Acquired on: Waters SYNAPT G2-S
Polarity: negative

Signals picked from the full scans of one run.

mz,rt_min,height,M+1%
493.334,12.56,4.4e2,-
837.553,12.56,4.1e2,-
860.537,12.56,3.5e2,-
279.232,12.56,3.2e2,-
751.545,12.58,1.7e3,36
818.567,12.58,1.5e3,-
788.535,12.58,1.4e3,-
531.441,12.58,8.9e2,44
712.492,12.58,7.9e2,-
705.506,12.58,7.2e2,-
724.524,12.58,6.2e2,48
762.490,12.58,5.4e2,-
720.494,12.58,5.4e2,-
884.542,12.58,4.3e2,-
852.573,12.58,4.2e2,-
796.579,12.58,3.9e2,-
804.515,12.58,3.7e2,-
763.543,12.58,3.6e2,-
775.504,12.58,3.1e2,-
776.552,12.59,2.4e3,-
341.270,12.59,7.7e2,-
677.476,12.59,4.5e2,-
820.571,12.59,3.9e2,-
794.530,12.59,3.6e2,-
736.525,12.61,6.7e2,-
745.553,12.61,5.3e2,-
734.508,12.61,5.0e2,-
778.547,12.61,4.4e2,-
480.307,12.61,3.5e2,-
789.516,12.61,3.3e2,-
700.528,12.61,3.3e2,-
833.523,12.61,3.1e2,-
814.537,12.61,2.9e2,-
795.516,12.63,5.0e2,-
886.547,12.63,4.4e2,-
695.475,12.63,4.4e2,-
600.502,12.63,3.8e2,-
823.529,12.63,3.6e2,-
716.569,12.66,7.0e2,-
762.572,12.66,6.4e2,54
846.434,12.66,6.1e2,80
422.228,12.66,4.7e2,-
821.544,12.66,4.0e2,-
771.567,12.66,2.9e2,-
775.598,12.66,2.8e2,-
696.466,12.67,3.4e2,-
351.221,12.67,2.9e2,-
817.501,12.67,2.9e2,-
702.543,12.67,2.9e2,-
829.575,12.69,5.0e2,-
341.004,12.69,4.4e2,-
737.484,12.69,3.5e2,-
805.522,12.69,2.9e2,-
745.501,12.71,2.2e3,-
327.290,12.71,1.7e3,-
780.554,12.71,1.4e3,-
731.525,12.71,1.1e3,64
608.525,12.71,9.8e2,46
836.541,12.71,7.8e2,43
327.233,12.71,7.6e2,-
498.263,12.71,7.4e2,-
777.545,12.71,6.0e2,-
789.558,12.71,5.4e2,-
726.541,12.71,5.3e2,-
729.503,12.71,5.0e2,-
824.548,12.71,4.4e2,63
691.501,12.71,4.3e2,-
737.528,12.71,4.3e2,-
706.507,12.71,4.2e2,64
703.492,12.71,4.0e2,-
816.487,12.71,3.8e2,-
815.579,12.71,3.5e2,-
730.538,12.71,3.5e2,-
761.474,12.71,3.5e2,-
787.509,12.71,3.3e2,-
757.531,12.71,3.2e2,-
526.292,12.73,2.8e3,25
819.517,12.73,2.8e3,45
794.566,12.73,2.5e3,39
898.578,12.73,1.9e3,54
817.554,12.73,1.6e3,63
476.277,12.73,1.5e3,28
721.502,12.73,1.4e3,-
816.554,12.73,1.3e3,-
715.509,12.73,1.3e3,-
722.509,12.73,1.2e3,45
832.549,12.73,1.2e3,45
801.563,12.73,1.1e3,-
787.537,12.73,1.1e3,-
831.578,12.73,1.1e3,-
731.521,12.73,1.0e3,66
769.498,12.73,1.0e3,56
761.532,12.73,9.8e2,52
303.233,12.73,9.7e2,-
868.511,12.73,9.1e2,-
477.246,12.73,9.0e2,-
771.520,12.73,8.5e2,-
662.475,12.73,8.2e2,49
708.492,12.73,7.9e2,37
744.556,12.73,7.9e2,-
